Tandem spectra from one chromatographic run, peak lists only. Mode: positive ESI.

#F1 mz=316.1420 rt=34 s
VERY STRONG [over 60%] | 196.0956
STRONG [25 to 60%] | 316.1435
MEDIUM [5 to 25%] | 197.0980	142.0656	81.0390	166.0826	256.0720	293.9359	143.0294	196.1439	202.0686	271.0830	302.9590	234.9686

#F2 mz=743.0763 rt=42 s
VERY STRONG [over 60%] | 644.0094
MEDIUM [5 to 25%] | 645.0173	120.0904	681.7617	122.0585	530.5443	123.0607	540.0044	456.8508	643.9273	661.5779	578.9625	160.0494	419.0125	522.9313	257.2975	598.9456	552.7836

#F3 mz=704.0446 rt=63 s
VERY STRONG [over 60%] | 644.0178
MEDIUM [5 to 25%] | 644.9999	689.9855	646.0084	324.0124	302.9463	644.1857	579.8156	370.2597	509.8264	644.1029	644.7098	526.9135	590.7119	622.0333
WEAK [up to 5%] | 632.1983

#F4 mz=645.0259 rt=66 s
VERY STRONG [over 60%] | 645.0223
STRONG [25 to 60%] | 519.8849	322.9978	476.8117	556.8204	482.9261	135.0028	512.7490	463.8873	466.7905
MEDIUM [5 to 25%] | 586.6463	504.7809	635.5302	563.9135	598.8422	522.8558

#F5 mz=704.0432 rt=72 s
VERY STRONG [over 60%] | 644.0092
MEDIUM [5 to 25%] | 645.0120	645.0572	537.8725	646.0142	84.0756	370.9335	634.7194	376.8573
WEAK [up to 5%] | 473.9125	496.7886	332.6920	535.9612	581.9985	685.9867	83.0196	675.9897

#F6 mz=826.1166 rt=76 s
VERY STRONG [over 60%] | 622.0320
MEDIUM [5 to 25%] | 205.0977	623.0190	188.0651
WEAK [up to 5%] | 204.9599	116.0597	508.8646	637.0764	684.9867	752.7668	207.1077	476.1330	636.0543	624.0472	624.3594	785.9408	770.8492	670.0106

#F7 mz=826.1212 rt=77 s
VERY STRONG [over 60%] | 622.0295
STRONG [25 to 60%] | 623.0245
MEDIUM [5 to 25%] | 205.0933	188.0710	760.7957	739.7948
WEAK [up to 5%] | 522.7999	227.0823	206.1050	511.0148	209.1164	724.7397	605.0644	325.1147	521.0865	612.7707	579.1061	724.8861

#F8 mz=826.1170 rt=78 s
VERY STRONG [over 60%] | 622.0245
STRONG [25 to 60%] | 188.0699
MEDIUM [5 to 25%] | 205.0993	623.0234	190.0760
WEAK [up to 5%] | 670.9619	410.9702	802.3672	413.9736	476.9116	540.0236	708.9258	206.0262	249.0652	431.9498	620.1851	311.9451	393.1322

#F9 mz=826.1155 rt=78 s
VERY STRONG [over 60%] | 622.0292
STRONG [25 to 60%] | 205.0996
MEDIUM [5 to 25%] | 188.0719	623.0262	147.0646	206.1044	146.0621	477.9903	621.9770	760.1325
WEAK [up to 5%] | 704.9232	203.0405	699.2401	558.9724	744.8848	637.1259	771.3631	750.0220

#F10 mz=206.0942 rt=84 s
VERY STRONG [over 60%] | 188.0713
MEDIUM [5 to 25%] | 146.0605	189.0758
WEAK [up to 5%] | 144.0803	170.0602	159.0925	132.0816	118.0657

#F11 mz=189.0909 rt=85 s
VERY STRONG [over 60%] | 146.0607
MEDIUM [5 to 25%] | 144.0801	170.0611	118.0628	142.0670	147.0618	117.0689
WEAK [up to 5%] | 114.0155	167.9797	143.0729	143.0176	127.0553	146.0268	171.0648	147.9874	144.0370

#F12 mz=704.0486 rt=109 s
VERY STRONG [over 60%] | 644.0109
MEDIUM [5 to 25%] | 645.0197	646.0223	83.0221	644.9016
WEAK [up to 5%] | 600.8319	143.0564	354.9864	460.7635	643.0487	665.0806	344.7447	362.9613	498.9552	80.9504	561.0090	637.3914	643.8925

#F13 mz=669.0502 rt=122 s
VERY STRONG [over 60%] | 622.0297
MEDIUM [5 to 25%] | 659.5892	129.1004	562.8172	249.8999	224.0272	468.8613	158.0158	626.6121	623.0434	158.9665	433.8379	495.8758	497.0163	292.0167	363.9487	416.9418	542.7380

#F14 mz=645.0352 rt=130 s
VERY STRONG [over 60%] | 253.0662	334.8580	534.9977	616.8383	412.8227	588.7453	642.7701
STRONG [25 to 60%] | 352.8838	521.8195	559.7854

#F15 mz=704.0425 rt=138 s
VERY STRONG [over 60%] | 644.0101
MEDIUM [5 to 25%] | 645.0082	684.0655	189.0901	598.7274	598.7961	646.0109	425.1677	643.7646	665.2958	484.9232	554.8373	649.8849
WEAK [up to 5%] | 400.9968	526.8772	626.3597

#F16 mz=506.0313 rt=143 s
VERY STRONG [over 60%] | 506.0356
STRONG [25 to 60%] | 129.1038
MEDIUM [5 to 25%] | 176.1219	488.9353	488.3184	201.1467	159.0951	480.2814	466.2393	458.3164	173.1303	377.8868	464.7840	502.0440	481.1390	147.0730	156.1094	160.0956

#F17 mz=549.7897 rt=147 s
VERY STRONG [over 60%] | 549.7903
STRONG [25 to 60%] | 110.0717
MEDIUM [5 to 25%] | 159.0922	296.1676	435.9670	472.2659	307.1327	299.0933	543.2374	547.5046	363.0101	253.1135	306.1190	111.0756	285.1261	337.0218	369.1210	482.2694

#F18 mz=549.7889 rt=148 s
VERY STRONG [over 60%] | 549.7885
MEDIUM [5 to 25%] | 110.0731	324.1533	325.1378	283.1489	426.8769	293.0140	157.0192	438.0082	324.1232	400.9626	524.3275	279.1176	396.1449	434.9323
WEAK [up to 5%] | 86.0947	302.9692	308.9704

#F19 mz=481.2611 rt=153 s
VERY STRONG [over 60%] | 481.2619
MEDIUM [5 to 25%] | 363.6530	461.6712	298.9484	86.0957	269.0392	457.0910	293.0081	338.7539	382.8682	200.9511	103.0634	334.9901	305.9075	327.8609	419.0057	271.8482	423.0137

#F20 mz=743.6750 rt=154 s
VERY STRONG [over 60%] | 743.6719
STRONG [25 to 60%] | 240.1337	337.1550	680.8738
MEDIUM [5 to 25%] | 687.8579	680.3443	644.0218	655.6318	672.3160	187.0805	232.9862	463.2063	536.0222	88.0394	681.3539	732.3141	184.9816	570.8843

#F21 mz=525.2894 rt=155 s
VERY STRONG [over 60%] | 525.2884
WEAK [up to 5%] | 445.3688	522.1472	392.8715	387.8342	474.0741	226.9101	388.8924	507.3739	259.0149	370.9665	331.0407	345.0968	462.8375	86.0983	361.1036	523.2506	167.0196

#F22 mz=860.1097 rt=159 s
VERY STRONG [over 60%] | 239.0903
MEDIUM [5 to 25%] | 475.5356	856.8339	712.7771	768.9058	372.8791	676.8368	360.9591	644.0172	710.8132	842.7095	857.2235	477.8520	772.2236	240.0963	445.1583	788.0580	168.0381

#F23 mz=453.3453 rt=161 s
VERY STRONG [over 60%] | 453.3477
STRONG [25 to 60%] | 263.1408
MEDIUM [5 to 25%] | 435.3288	210.1491	144.0791	306.0283	197.1316	264.1477	336.2350	299.1689	440.4167	370.1910	394.9234	354.9581	118.9761	335.2509	370.6895	383.0316

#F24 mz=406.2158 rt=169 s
VERY STRONG [over 60%] | 406.2174
MEDIUM [5 to 25%] | 288.2083	206.9333	390.1546	283.1530	397.0381	231.1631	239.1883	259.1152	283.0663	149.1348	258.9315
WEAK [up to 5%] | 234.9456

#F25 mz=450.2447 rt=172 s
VERY STRONG [over 60%] | 450.2397
MEDIUM [5 to 25%] | 255.2119	223.1692	363.2605	448.2385	284.9187	439.2570	407.0094	200.9521	319.2229	341.2386	86.0965	89.0604	241.1429	292.1204	381.1365	266.9824	444.9736

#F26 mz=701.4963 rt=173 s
VERY STRONG [over 60%] | 644.0096
STRONG [25 to 60%] | 701.4997
MEDIUM [5 to 25%] | 645.0106	554.8680	389.0225	545.0372	480.9692	600.4573	235.1096	538.7570	615.9791	517.9544
WEAK [up to 5%] | 300.9038	522.8469	550.8524	447.0212	642.7924	646.7635

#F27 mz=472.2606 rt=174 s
VERY STRONG [over 60%] | 472.2542
MEDIUM [5 to 25%] | 330.3277	166.0914	319.2997	426.9726	355.9930	257.3006	461.2691	166.0517	209.0703	443.0936	190.0492	245.9778	335.9918	222.8866	83.0203	412.9207	264.1277

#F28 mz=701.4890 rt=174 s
VERY STRONG [over 60%] | 644.0094
STRONG [25 to 60%] | 701.4933
MEDIUM [5 to 25%] | 645.0143	406.8770	454.4791	530.8586	657.7846	115.0327	163.0359	450.8264	120.0793	135.0035	588.8506	456.8004	390.9719	512.9634	533.0009	676.2511

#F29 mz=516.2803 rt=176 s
VERY STRONG [over 60%] | 516.2859
MEDIUM [5 to 25%] | 350.9479	403.1256	144.0751	426.8712	102.0523	461.1561	238.9565	322.9132	350.9800	418.9727	496.7875	513.2036	422.7941	454.0303	514.2978	424.8825	421.7880

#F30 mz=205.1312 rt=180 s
VERY STRONG [over 60%] | 205.1310
STRONG [25 to 60%] | 178.1200

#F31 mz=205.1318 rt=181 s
VERY STRONG [over 60%] | 205.1310
MEDIUM [5 to 25%] | 178.1216

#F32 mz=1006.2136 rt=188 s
VERY STRONG [over 60%] | 644.0067
MEDIUM [5 to 25%] | 898.1852	976.7090	764.7993	626.2726	999.5259	562.1448	756.6863	213.0963	886.1981	484.0484	658.9700	224.0315	804.8675	459.9663	991.2802	653.8627	437.0494

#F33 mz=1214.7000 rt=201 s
VERY STRONG [over 60%] | 274.0937
STRONG [25 to 60%] | 292.1083	1214.6880	1200.2351
MEDIUM [5 to 25%] | 1171.2629	1185.5632	189.0875	197.0456	204.0905	1046.2167	1196.7053	1205.9192	1209.8945	383.2361	1201.4366	1205.6606	495.1932	1057.0973

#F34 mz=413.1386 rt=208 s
VERY STRONG [over 60%] | 142.9391
MEDIUM [5 to 25%] | 413.1396	201.1627	247.0342	310.9312	339.2740	148.0432	160.9474	186.7781	352.0599	222.9875	135.0004	215.1565	90.0925	262.8741	177.1275	369.1132	254.2029

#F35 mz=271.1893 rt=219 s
VERY STRONG [over 60%] | 271.1892
MEDIUM [5 to 25%] | 255.1633	194.0130	245.9757	151.1458
WEAK [up to 5%] | 205.9935

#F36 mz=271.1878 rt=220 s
VERY STRONG [over 60%] | 271.1879
MEDIUM [5 to 25%] | 255.1555	83.0174	195.1329	258.9372	255.2069	168.9473	182.0948	248.9016	237.1011	157.9900
WEAK [up to 5%] | 233.9712

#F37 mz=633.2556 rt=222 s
VERY STRONG [over 60%] | 633.2582
MEDIUM [5 to 25%] | 363.1324	460.3481	255.1165	501.8306	379.3917	353.1102	427.1477	411.1536	574.9448	576.7435	312.1479	205.0907	256.9340	299.1421	461.3192	610.8474	244.1491

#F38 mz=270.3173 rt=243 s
VERY STRONG [over 60%] | 270.3177
MEDIUM [5 to 25%] | 187.2247	97.1001	143.9896	228.0315	224.9422	186.2231

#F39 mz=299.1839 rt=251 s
VERY STRONG [over 60%] | 299.1828
MEDIUM [5 to 25%] | 271.3260	184.8604	293.8322	211.8671	274.8285	170.9465	225.1606	171.9830

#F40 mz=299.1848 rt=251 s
VERY STRONG [over 60%] | 299.1859
MEDIUM [5 to 25%] | 253.1803	184.8901	117.9621	109.0978	133.0986	200.1001	293.3498	269.8828	160.9893	280.2413	265.1854	294.9560	178.9838	283.1797	119.0853	279.2302
WEAK [up to 5%] | 84.8716

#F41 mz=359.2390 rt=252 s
VERY STRONG [over 60%] | 359.2412
MEDIUM [5 to 25%] | 345.4224	277.2095	261.1886	357.0170	172.9744	357.3557	321.8836	175.0322	242.0663	307.2614	263.8996	159.0285	274.8264	357.2970	342.9614

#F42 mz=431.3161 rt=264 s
VERY STRONG [over 60%] | 431.3216
STRONG [25 to 60%] | 395.2964
MEDIUM [5 to 25%] | 413.3080	145.1016	414.3064	269.1908	396.2985	367.3062	272.9506	187.1598	403.7534	405.7462	191.1482	270.7496	97.0637	270.1960	355.2612	189.1256

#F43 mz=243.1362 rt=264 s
VERY STRONG [over 60%] | 243.1395
MEDIUM [5 to 25%] | 215.8873	228.9093	218.8708	184.8874	212.8932	233.9010	154.1309
WEAK [up to 5%] | 231.8990

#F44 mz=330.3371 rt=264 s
VERY STRONG [over 60%] | 330.3391
MEDIUM [5 to 25%] | 83.0845	135.1159	147.1276	209.1874	290.9237	78.0090	265.8897	300.1177	271.2203	183.8773
WEAK [up to 5%] | 121.1000

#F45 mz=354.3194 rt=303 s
VERY STRONG [over 60%] | 331.3065
STRONG [25 to 60%] | 77.0076
MEDIUM [5 to 25%] | 332.3109	131.0910	313.2933	149.1057	133.0883	227.2240	119.0505	349.3175	245.2294	139.1232	252.2763	295.2736	296.2820	129.0684	331.8276	351.8442

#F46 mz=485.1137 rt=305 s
VERY STRONG [over 60%] | 485.1193
MEDIUM [5 to 25%] | 171.1438	263.2468	191.1791	339.0711	80.9467	111.1240	123.0416	482.3767	339.3430	359.2797	373.9919	169.1210	298.0830	473.1518	311.2913	460.1520	399.2125

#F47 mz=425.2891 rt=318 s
VERY STRONG [over 60%] | 425.2885
MEDIUM [5 to 25%] | 179.1800	186.1611	135.1160	327.1640	328.8018	235.1274	341.8408	291.2641	204.9606	385.1586	361.2026	381.7488	379.2943	180.8699

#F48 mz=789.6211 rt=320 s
VERY STRONG [over 60%] | 184.0735
STRONG [25 to 60%] | 789.6156
MEDIUM [5 to 25%] | 786.5916	256.9250	605.5026	533.8135	258.9504	296.8604	785.6341	697.6976	313.9030	787.6539	184.0129	699.5897	496.3260	787.5919	439.7719	678.5273

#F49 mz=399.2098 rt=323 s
VERY STRONG [over 60%] | 399.2119
MEDIUM [5 to 25%] | 379.3159	351.8342	397.3215	287.8031	393.9633	141.0355	187.0079	176.9820	387.0019	117.9598	353.2021	378.2735	384.3272	263.8896	248.8866	374.1981	377.7658

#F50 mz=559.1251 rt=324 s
VERY STRONG [over 60%] | 225.0628	299.0628	432.8273	290.9108	224.0614	158.1078	267.1497
STRONG [25 to 60%] | 331.1921	264.8127	506.0968	179.1784	327.1542	469.1246	226.0824	465.7559	416.3192	534.2525	302.1458

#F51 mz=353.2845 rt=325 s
VERY STRONG [over 60%] | 331.3087
STRONG [25 to 60%] | 313.2925	349.1819	77.0047
MEDIUM [5 to 25%] | 332.3066	295.2698	351.2411	223.0931	349.8376	351.1930	75.0278	199.0349	292.0358	310.3471	76.0306	146.9990	117.0710	264.9449

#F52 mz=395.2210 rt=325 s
VERY STRONG [over 60%] | 331.1776	349.1887	372.2053	313.1664
STRONG [25 to 60%] | 367.1996	158.9946	351.1902	353.2849	175.0058
MEDIUM [5 to 25%] | 333.1761	369.1912	142.9992	187.0184	356.1951	354.2048	315.1668	370.2016	170.9941

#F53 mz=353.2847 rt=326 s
VERY STRONG [over 60%] | 353.2824
STRONG [25 to 60%] | 313.2930	331.3044
MEDIUM [5 to 25%] | 113.0825	333.1840	173.0158	351.3136	170.9963	349.1927	295.2852	172.0363	137.0280	259.2367	309.3170	187.0268	115.9634	187.0087	296.2802

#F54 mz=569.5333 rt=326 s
VERY STRONG [over 60%] | 569.5331
MEDIUM [5 to 25%] | 551.5126	317.2488	295.2799
WEAK [up to 5%] | 311.3147	313.2930	553.5150	552.5280	282.2798	288.8998	283.3030	97.1015	395.2414	109.1026	566.5798	402.1326	539.2333	240.1367

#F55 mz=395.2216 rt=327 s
VERY STRONG [over 60%] | 349.1888	367.2035
STRONG [25 to 60%] | 331.1760	369.1955	313.1739	173.0114	372.2044	368.2067	350.1953	174.9899	184.9856
MEDIUM [5 to 25%] | 351.1850	375.2158	170.9905	191.0171	315.1660	354.2074	388.1993

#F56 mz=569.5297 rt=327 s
VERY STRONG [over 60%] | 569.5329
MEDIUM [5 to 25%] | 311.3144	552.5308	551.5200	566.5620	317.2472	310.3094
WEAK [up to 5%] | 300.3094	435.4484	299.2468	486.2161	553.2868	135.8561	326.2987	351.3203	298.1406	565.2079	284.2848

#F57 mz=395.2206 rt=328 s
VERY STRONG [over 60%] | 331.1778	349.1893	367.2003
STRONG [25 to 60%] | 372.2110	351.1831	333.1793	313.1693
MEDIUM [5 to 25%] | 368.2015	173.0122	369.1981	181.0473	314.2157	255.0956	209.0847	189.0059	154.0142	350.1891	212.0968

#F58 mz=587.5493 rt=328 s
VERY STRONG [over 60%] | 587.5533
MEDIUM [5 to 25%] | 584.2604	232.9915	299.1417	82.9460	239.0890
WEAK [up to 5%] | 457.2514	338.2333	508.3378	249.1064	385.7118	493.1439	445.3146	585.3764	544.6269	268.8748	340.7705	544.9861

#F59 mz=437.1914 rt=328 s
VERY STRONG [over 60%] | 437.1935
STRONG [25 to 60%] | 372.2082
MEDIUM [5 to 25%] | 350.1902	187.0061	305.1410	397.2119	184.8877	80.9457	347.2183	158.9933	179.0063	331.1422	154.9688	213.0026	374.7574	367.2119	296.8100	360.1417

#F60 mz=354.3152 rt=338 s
VERY STRONG [over 60%] | 331.3054
STRONG [25 to 60%] | 313.2918	354.3159
MEDIUM [5 to 25%] | 131.0895	332.3118	129.0708	295.2882	97.1040	184.8914	308.0333	117.0512	145.1069	113.0791	286.8455	125.1352	151.1200	349.3102	97.0164

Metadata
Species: Homo sapiens
MS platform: maXis
Dataset: DrugMetabolism
Keywords: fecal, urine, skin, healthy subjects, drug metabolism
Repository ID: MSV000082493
